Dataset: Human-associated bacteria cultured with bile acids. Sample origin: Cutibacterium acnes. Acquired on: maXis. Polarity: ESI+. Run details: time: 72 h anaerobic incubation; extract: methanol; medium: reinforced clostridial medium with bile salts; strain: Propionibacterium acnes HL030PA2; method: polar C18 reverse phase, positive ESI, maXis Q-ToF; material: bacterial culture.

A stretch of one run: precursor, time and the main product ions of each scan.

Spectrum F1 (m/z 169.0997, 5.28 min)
* 84.9597;999
* 88.9533;147
* 125.0947;142
* 96.0750;135
* 93.0588;123
* 119.0201;99
* 102.9656;67

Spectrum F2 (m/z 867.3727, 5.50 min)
* 453.1680;999
* 454.1689;259
* 455.1737;111
* 456.1751;43
* 338.0727;38
* 540.8484;32
* 657.1166;31
* 248.1059;30
* 244.0920;29
* 251.1227;28
* 128.9530;27
* 502.8419;27
* 728.7603;27
* 788.7411;27

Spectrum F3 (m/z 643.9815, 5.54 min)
* 437.1935;999
* 316.9104;533
* 476.9969;483
* 228.1764;474
* 519.4590;449
* 230.1464;433
* 628.5509;433
* 582.7004;400
* 477.8977;391
* 214.9159;383
* 331.0791;383
* 464.8154;383
* 521.1301;383
* 181.8792;366

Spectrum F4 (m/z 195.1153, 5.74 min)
* 135.0441;999
* 107.0490;556
* 136.0464;121
* 159.1030;100
* 140.9498;91
* 77.0367;89
* 138.0907;80
* 95.0832;74
* 153.1338;71
* 170.9649;69
* 145.9659;61
* 85.0411;60
* 186.0066;58
* 137.0565;52

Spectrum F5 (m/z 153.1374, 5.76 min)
* 153.1395;999
* 98.0826;122
* 125.1112;107
* 110.0684;96
* 83.9503;94
* 84.9591;76

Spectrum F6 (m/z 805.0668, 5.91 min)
* 415.2824;999
* 416.2859;222
* 433.2928;173
* 357.2799;39
* 434.2964;36
* 417.2883;27
* 608.4207;27
* 608.9216;23

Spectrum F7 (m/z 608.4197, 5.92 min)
* 357.2796;999
* 358.2833;267
* 449.2574;215
* 431.2453;155
* 467.2673;95
* 450.2598;92
* 359.2884;56
* 412.2780;52
* 468.2747;49
* 339.2669;38
* 403.2709;32
* 261.1868;29
* 412.7761;28
* 403.7697;27

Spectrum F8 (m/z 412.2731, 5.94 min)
* 357.2785;999
* 358.2816;160
* 215.1803;112
* 247.1688;106
* 275.2012;100
* 161.1310;89
* 261.1839;68
* 147.1173;65
* 339.2692;64
* 175.1494;60
* 195.1401;53
* 133.1023;48
* 119.0876;46
* 107.0856;46

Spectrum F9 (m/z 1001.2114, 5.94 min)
* 608.4199;999
* 608.9211;669
* 609.4249;292
* 357.2767;134
* 609.9259;80
* 823.5388;66
* 610.4260;43
* 599.4172;43
* 421.2764;41
* 358.2843;33
* 824.5508;29
* 599.9154;29

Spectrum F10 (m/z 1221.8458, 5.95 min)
* 829.5566;999
* 437.2651;496
* 830.5594;458
* 825.5482;244
* 824.5424;232
* 831.5629;138
* 438.2662;100
* 827.5405;92
* 826.5469;75
* 823.5410;56
* 757.5167;45
* 828.5383;26
* 455.2755;25
* 439.2679;23

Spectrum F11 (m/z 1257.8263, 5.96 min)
* 473.2408;999
* 475.2381;335
* 474.2438;200
* 476.2390;39
* 829.5589;30

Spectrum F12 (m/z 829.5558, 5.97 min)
* 437.2658;999
* 437.1964;223
* 438.2679;216
* 415.2813;103
* 439.2712;86
* 825.5388;58
* 829.5610;56
* 757.5244;40
* 357.2746;32
* 455.2706;30
* 758.5200;28
* 433.2992;27
* 545.3130;25
* 416.2791;25

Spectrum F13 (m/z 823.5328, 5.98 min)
* 823.5396;999
* 437.2604;172
* 449.2583;108
* 628.3993;92
* 609.8888;87
* 627.3749;78
* 437.1970;74
* 627.8970;74
* 431.2690;72
* 264.9319;61
* 546.3239;56
* 438.2687;55
* 432.2728;47
* 635.2040;47

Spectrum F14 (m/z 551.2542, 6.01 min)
* 437.2644;999
* 438.2693;299
* 505.2479;135
* 357.2760;127
* 431.2458;115
* 480.2774;90
* 439.2992;85
* 291.0826;82
* 368.8820;82
* 419.2703;80
* 155.0801;77
* 496.1902;74
* 356.6666;72
* 423.4468;72

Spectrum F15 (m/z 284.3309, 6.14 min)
* 284.3347;999
* 230.9822;126
* 204.1006;111
* 149.0142;88
* 80.9490;83
* 215.0662;79
* 252.9760;68
* 197.0219;64
* 81.0319;53
* 202.9400;53

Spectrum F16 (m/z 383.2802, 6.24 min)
* 383.2756;999
* 324.3309;107
* 127.1127;97
* 83.0824;93
* 241.0415;85
* 309.1007;77
* 111.9644;73
* 135.0009;70
* 300.8851;67
* 314.8794;66
* 297.2714;64
* 270.8709;60

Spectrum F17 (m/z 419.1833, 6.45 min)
* 419.1816;999
* 321.1438;195
* 218.0876;155
* 390.2468;125
* 158.9684;123
* 361.3395;120
* 186.9157;113
* 120.9653;108
* 322.1440;90
* 394.3110;90
* 285.1026;85
* 189.0875;83
* 270.2437;75
* 360.3257;70

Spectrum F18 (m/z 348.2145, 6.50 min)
* 348.2142;999
* 104.0090;105
* 141.0296;92
* 149.0663;70
* 235.0923;64
* 213.0150;62
* 324.9440;54
* 129.9985;52
* 346.2725;42

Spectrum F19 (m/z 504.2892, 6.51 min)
* 311.1769;999
* 237.1005;738
* 238.1039;250
* 128.9561;189
* 417.3459;160
* 184.8904;155
* 252.8733;149
* 256.1165;140
* 502.4034;117
* 120.0818;110
* 347.8764;108
* 121.0277;106
* 188.8669;101
* 106.9664;92

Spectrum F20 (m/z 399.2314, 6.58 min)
* 150.0557;999
* 106.0655;377
* 132.0459;101
* 151.0594;98
* 90.9781;59
* 213.0527;50
* 120.0599;47
* 128.9514;46
* 111.8593;40
* 194.1140;40
* 226.8990;38
* 397.2729;38
* 357.2716;36
* 107.0649;33

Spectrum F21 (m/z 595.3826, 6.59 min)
* 595.3802;999
* 184.8881;148
* 592.3385;135
* 312.3285;115
* 252.8821;98
* 592.4224;94
* 591.8642;65
* 445.1397;62
* 478.2076;62
* 160.0109;61
* 388.8531;59
* 158.9685;55
* 201.9561;55
* 525.2872;55

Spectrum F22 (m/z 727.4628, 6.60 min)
* 727.4623;999
* 320.8621;112
* 414.9351;79
* 226.9521;72
* 467.0883;57
* 358.8585;53
* 427.2620;53
* 284.8174;52
* 489.6730;44
* 159.9721;43
* 713.2818;43
* 164.9194;40
* 389.8442;40
* 590.2245;40

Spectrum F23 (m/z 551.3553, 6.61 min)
* 551.3539;999
* 513.2811;64
* 276.1740;61
* 319.8867;56
* 419.2392;56
* 288.0779;54
* 370.1763;54
* 288.1280;52
* 150.1374;50
* 491.2733;49
* 185.8852;48
* 299.3346;47
* 465.2522;46
* 243.1223;45

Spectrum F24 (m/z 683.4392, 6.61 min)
* 683.4333;999
* 663.0861;119
* 226.8752;97
* 681.3536;89
* 344.7677;83
* 343.1348;79
* 243.1199;77
* 430.0472;77
* 631.5306;77
* 359.0336;75
* 319.8318;72
* 95.0855;70
* 330.9843;70
* 434.8920;70

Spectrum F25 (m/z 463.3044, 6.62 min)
* 463.3017;999
* 184.8911;220
* 296.1158;148
* 181.1057;142
* 90.9737;122
* 266.1767;109
* 267.1796;109
* 377.1868;109
* 142.0859;104
* 137.0956;101
* 210.1128;101
* 184.0904;98
* 402.3339;96
* 243.1184;93

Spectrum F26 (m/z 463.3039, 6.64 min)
* 463.3059;999
* 158.9655;223
* 286.2080;192
* 334.1588;158
* 193.1073;134
* 225.1185;131
* 305.0397;129
* 179.0335;118
* 378.2089;118
* 460.2504;113
* 266.1759;103
* 335.1643;100
* 128.9509;92
* 166.1217;92

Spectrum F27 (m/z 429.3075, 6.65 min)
* 90.9764;999
* 158.9651;631
* 226.9542;199
* 263.1229;187
* 169.0297;169
* 184.8916;169
* 81.0713;160
* 172.0805;160
* 426.4493;160
* 282.1126;151
* 373.2373;142
* 227.1080;136
* 362.2993;125
* 185.2052;119

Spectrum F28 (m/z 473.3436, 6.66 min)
* 473.3419;999
* 200.9494;165
* 189.1108;143
* 469.3079;107
* 308.9053;92
* 331.1982;92
* 123.0431;90
* 177.0922;90
* 135.0067;88
* 349.1047;86
* 201.9505;76
* 430.2942;74
* 471.3151;72
* 201.0891;64

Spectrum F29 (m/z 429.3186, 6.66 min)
* 429.3184;999
* 90.9758;610
* 158.9653;463
* 226.9501;221
* 391.1952;87
* 312.2944;68
* 226.8855;63
* 204.0455;62
* 336.3292;60
* 367.2007;57
* 182.8882;56
* 332.1572;56
* 253.1018;53
* 205.0353;51

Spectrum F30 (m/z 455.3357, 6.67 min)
* 455.3315;999
* 184.8917;118
* 399.3158;64
* 229.2319;54
* 346.7833;50
* 435.2229;50
* 368.1981;47
* 177.0986;45
* 111.1149;44
* 189.1266;42
* 315.1982;42
* 269.1877;37

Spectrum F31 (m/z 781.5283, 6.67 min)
* 781.5287;999
* 226.9487;197
* 779.4891;162
* 200.9531;131
* 493.2869;113
* 446.9008;106
* 140.0726;95
* 304.9528;93
* 378.9177;91
* 135.0016;84
* 216.9331;84
* 415.2838;82
* 378.9420;80
* 680.6658;80

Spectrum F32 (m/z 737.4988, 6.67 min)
* 737.5027;999
* 264.9301;90
* 734.4133;70
* 292.8704;66
* 355.2872;61
* 480.1990;61
* 336.9605;60
* 341.2604;57
* 373.7607;57
* 533.3189;57
* 404.8469;55
* 439.1165;53
* 407.1542;50
* 343.2305;49

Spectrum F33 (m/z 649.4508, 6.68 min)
* 649.4499;999
* 158.9648;60
* 464.7544;45
* 140.9618;43
* 411.0599;42
* 242.9295;37
* 389.8542;37
* 396.2746;37
* 579.2650;36
* 375.9085;35
* 204.1365;34
* 443.8354;34
* 312.2553;32
* 321.1555;31

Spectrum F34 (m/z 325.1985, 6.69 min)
* 325.1987;999
* 127.0775;123
* 165.1067;117
* 281.1102;112
* 196.9339;110
* 81.0711;99
* 186.8941;89
* 203.1000;89
* 96.0887;84
* 221.1948;80
* 270.0215;80
* 323.1448;78
* 187.1102;74
* 185.0767;71

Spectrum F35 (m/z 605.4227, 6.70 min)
* 605.4246;999
* 200.9527;186
* 336.9237;41
* 90.9761;36
* 226.9529;27
* 306.8358;25
* 115.0497;23
* 231.0916;21
* 140.9732;19
* 199.0088;18
* 138.1361;16
* 419.1312;16
* 272.1237;15
* 311.2584;14

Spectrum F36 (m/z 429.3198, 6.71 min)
* 429.3174;999
* 158.9642;170
* 90.9743;150
* 226.9489;81
* 324.3221;31
* 95.0877;27
* 190.9020;25
* 427.2185;25
* 91.9808;24
* 281.2437;23
* 345.0518;23
* 199.0785;23
* 426.2103;23
* 359.2553;22

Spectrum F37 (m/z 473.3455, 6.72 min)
* 473.3440;999
* 200.9514;145
* 184.8917;41
* 158.9640;40
* 405.3214;32
* 268.8651;30
* 289.0820;29
* 471.2076;28
* 217.1852;26
* 124.0903;25
* 147.0044;25
* 249.1405;25
* 80.9474;23
* 405.2791;22

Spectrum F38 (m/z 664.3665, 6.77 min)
* 664.3672;999
* 546.3042;140
* 226.9523;123
* 311.2899;109
* 252.8713;68
* 519.2815;63
* 320.8733;62
* 547.3085;61
* 90.9836;57
* 621.3591;57
* 340.1158;55
* 203.0785;53
* 321.1001;51
* 464.2716;51

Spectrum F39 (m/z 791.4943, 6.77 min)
* 791.4905;999
* 90.9743;120
* 388.8482;105
* 320.8684;91
* 735.4288;84
* 453.1355;83
* 352.9099;81
* 521.1790;79
* 176.0738;73
* 186.0755;66
* 678.9431;59
* 460.8305;56
* 665.3733;56
* 736.4286;56

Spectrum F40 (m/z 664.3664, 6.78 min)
* 664.3672;999
* 546.3143;82
* 320.8638;77
* 609.3088;69
* 608.3165;48
* 346.7908;41
* 226.9470;39
* 646.3461;33
* 128.9556;30
* 590.2695;30
* 209.0738;29
* 647.3654;28
* 322.0932;27
* 547.3044;27

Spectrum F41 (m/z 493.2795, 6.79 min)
* 493.2751;999
* 437.2129;357
* 90.9753;133
* 182.8968;125
* 198.1033;118
* 315.1563;113
* 224.8846;103
* 238.9372;103
* 435.0913;98
* 235.0768;93
* 363.1833;93
* 432.2297;93
* 288.1587;91
* 490.5336;89

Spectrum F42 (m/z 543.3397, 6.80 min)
* 407.2435;999
* 543.3398;458
* 200.9537;279
* 408.2447;209
* 476.3000;189
* 256.2654;98
* 409.2624;90
* 311.2963;65
* 540.5298;62
* 477.3072;48
* 487.2858;40
* 184.8883;39
* 158.9607;35
* 226.8830;35

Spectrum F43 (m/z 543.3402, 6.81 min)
* 407.2417;999
* 543.3417;440
* 408.2458;264
* 476.2990;186
* 477.2981;94
* 200.9550;93
* 232.1297;52
* 311.2982;42
* 540.5408;39
* 283.2597;36
* 151.0767;32
* 321.1741;31
* 474.2820;27
* 184.8899;26

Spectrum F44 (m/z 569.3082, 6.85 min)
* 569.3129;999
* 226.9506;276
* 158.9638;268
* 90.9751;191
* 495.2424;106
* 453.2565;54
* 362.8520;47
* 197.0587;43
* 285.2991;41
* 567.3270;39
* 227.0619;38
* 294.8591;35
* 226.8811;33
* 227.9640;32

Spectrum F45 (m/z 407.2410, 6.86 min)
* 407.2388;999
* 405.3504;142
* 405.2863;127
* 395.1807;119
* 229.0151;114
* 184.8935;112
* 90.9748;109
* 150.0861;109
* 169.0991;107
* 405.1980;107
* 270.0418;104
* 137.0932;99
* 146.9959;99
* 319.1349;96

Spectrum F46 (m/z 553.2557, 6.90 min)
* 553.2557;999
* 550.6280;460
* 551.6328;108
* 419.1882;86
* 488.3014;80
* 90.9755;76
* 83.0594;58
* 216.9229;58
* 226.9505;41
* 407.2367;36
* 312.7034;32
* 494.5957;29
* 539.1479;28
* 363.1292;25

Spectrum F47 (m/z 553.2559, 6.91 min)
* 553.2556;999
* 550.6305;347
* 551.6346;247
* 419.1920;55
* 298.3482;31
* 420.1985;30
* 551.7530;29
* 550.5435;28
* 551.3396;28
* 90.9749;27
* 216.9229;26
* 321.1837;24
* 265.9043;24
* 184.8974;23

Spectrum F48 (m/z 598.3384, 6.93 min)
* 407.2396;999
* 200.9521;345
* 158.9641;230
* 312.3307;112
* 190.9335;110
* 408.2424;110
* 226.9549;101
* 330.3355;75
* 352.9274;74
* 89.0586;73
* 120.9827;73
* 288.1575;73
* 206.0777;71
* 360.2036;71

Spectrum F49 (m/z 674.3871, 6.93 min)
* 674.3879;999
* 200.9511;716
* 336.9304;470
* 618.3340;217
* 646.3671;167
* 619.3392;152
* 128.9533;150
* 226.9518;143
* 184.8904;131
* 90.9750;118
* 437.2571;99
* 671.4650;99
* 332.9131;96
* 527.4528;94

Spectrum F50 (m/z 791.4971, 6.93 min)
* 791.4919;999
* 226.9531;125
* 216.9264;103
* 735.4100;78
* 200.9563;56
* 90.9770;55
* 174.9554;55
* 736.4420;51
* 459.2952;45
* 350.9922;40
* 661.3462;39
* 721.4861;39
* 128.9593;36
* 452.0567;36

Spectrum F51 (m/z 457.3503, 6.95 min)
* 457.3482;999
* 184.8880;181
* 252.8755;126
* 415.2861;68
* 186.8861;44
* 185.8909;42
* 224.9332;36
* 255.1196;36
* 411.0375;30
* 189.0155;29
* 425.3680;29
* 327.0928;28
* 413.2675;28
* 289.1635;24

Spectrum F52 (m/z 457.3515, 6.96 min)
* 457.3513;999
* 184.8886;142
* 252.8763;81
* 455.3442;64
* 158.9622;50
* 455.2679;38
* 315.1548;35
* 417.1968;35
* 135.0036;33
* 153.0565;31
* 202.9114;31
* 217.1393;31
* 185.2111;30
* 402.1424;30

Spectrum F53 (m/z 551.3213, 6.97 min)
* 551.3167;999
* 495.2557;284
* 83.0587;140
* 314.2990;116
* 298.3514;99
* 140.9509;88
* 158.9670;87
* 496.2594;85
* 207.9652;83
* 496.2888;83
* 207.0520;78
* 342.1215;78
* 437.2708;76
* 273.1504;75

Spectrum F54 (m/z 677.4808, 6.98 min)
* 200.9525;999
* 677.4797;784
* 336.9222;149
* 158.9638;68
* 404.9165;60
* 226.9533;51
* 675.4189;46
* 674.3857;44
* 635.3593;43
* 351.1121;41
* 404.9706;41
* 534.0149;39
* 334.8660;36
* 487.8430;36

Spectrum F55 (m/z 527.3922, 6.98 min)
* 527.3910;999
* 252.8755;119
* 200.9491;86
* 90.9763;84
* 525.2988;74
* 184.8877;72
* 415.0323;64
* 167.0819;60
* 270.8920;59
* 270.3199;54
* 457.1331;49
* 83.0591;48
* 509.3825;47
* 95.0830;46

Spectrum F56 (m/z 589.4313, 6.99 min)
* 589.4285;999
* 252.8734;92
* 320.8646;85
* 184.8900;77
* 90.9731;64
* 83.0614;60
* 158.9638;53
* 200.9505;52
* 586.3779;44
* 325.1458;36
* 357.1599;36
* 486.3842;36
* 190.9238;35
* 587.0380;35

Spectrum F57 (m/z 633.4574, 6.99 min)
* 633.4570;999
* 226.9522;689
* 158.9617;224
* 90.9809;95
* 362.8561;85
* 227.9545;69
* 184.8874;66
* 578.2883;65
* 536.1968;64
* 631.3660;58
* 631.4198;54
* 631.0385;51
* 156.9431;47
* 251.0585;47

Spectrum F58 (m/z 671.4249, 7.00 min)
* 671.4230;999
* 279.1573;159
* 360.2167;149
* 615.3559;123
* 407.2456;123
* 669.4089;109
* 200.9488;104
* 408.2422;100
* 420.8192;57
* 158.9690;56
* 362.9201;54
* 128.9501;52
* 311.3037;52
* 221.1599;46

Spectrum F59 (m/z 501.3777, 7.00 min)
* 501.3766;999
* 226.9510;421
* 158.9653;390
* 90.9760;294
* 184.8911;126
* 252.8788;126
* 334.2451;37
* 160.9648;25
* 171.0562;24
* 229.1173;21
* 186.8969;21
* 282.1801;20
* 159.9622;19
* 437.1926;19

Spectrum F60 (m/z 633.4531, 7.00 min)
* 633.4547;999
* 226.9539;554
* 158.9654;323
* 90.9758;128
* 226.8759;79
* 630.4376;77
* 152.0780;59
* 359.2193;58
* 446.0951;53
* 362.9297;52
* 246.9635;51
* 294.8707;51
* 251.1450;50
* 216.9530;49

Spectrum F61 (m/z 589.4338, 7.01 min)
* 589.4276;999
* 279.1563;529
* 252.8818;147
* 521.3109;125
* 250.1769;98
* 280.1569;98
* 151.0734;81
* 408.2436;66
* 266.1513;58
* 541.3688;57
* 535.2991;55
* 83.0074;50
* 180.0971;49
* 407.2351;47

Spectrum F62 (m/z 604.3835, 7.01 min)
* 604.3818;999
* 200.9515;107
* 602.3673;92
* 548.3201;72
* 546.2936;29
* 128.9515;22
* 549.3225;19
* 90.9769;13
* 226.9555;11
* 547.3217;10
* 601.4274;9
* 202.9571;9
* 474.2181;8
* 577.3370;8

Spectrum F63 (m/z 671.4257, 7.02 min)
* 671.4258;999
* 360.2141;679
* 407.2389;649
* 604.3809;186
* 408.2479;144
* 200.9534;131
* 279.1577;101
* 361.2282;80
* 615.3539;64
* 605.3888;60
* 669.3344;48
* 443.2013;43
* 138.0654;42
* 226.9513;37

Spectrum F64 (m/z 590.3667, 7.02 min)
* 279.1580;999
* 590.3665;547
* 252.8766;533
* 407.2445;229
* 151.0736;205
* 521.3043;205
* 266.1503;200
* 184.8882;171
* 523.3199;141
* 318.8738;136
* 320.8654;124
* 298.1362;113
* 588.3962;107
* 522.3109;101

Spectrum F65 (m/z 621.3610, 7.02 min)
* 621.3614;999
* 540.0051;310
* 558.0188;212
* 477.9953;146
* 475.9976;126
* 415.9712;123
* 455.9853;105
* 393.9689;83
* 331.9509;81
* 541.0071;76
* 521.3097;75
* 289.9453;52
* 413.9807;45
* 493.9973;45
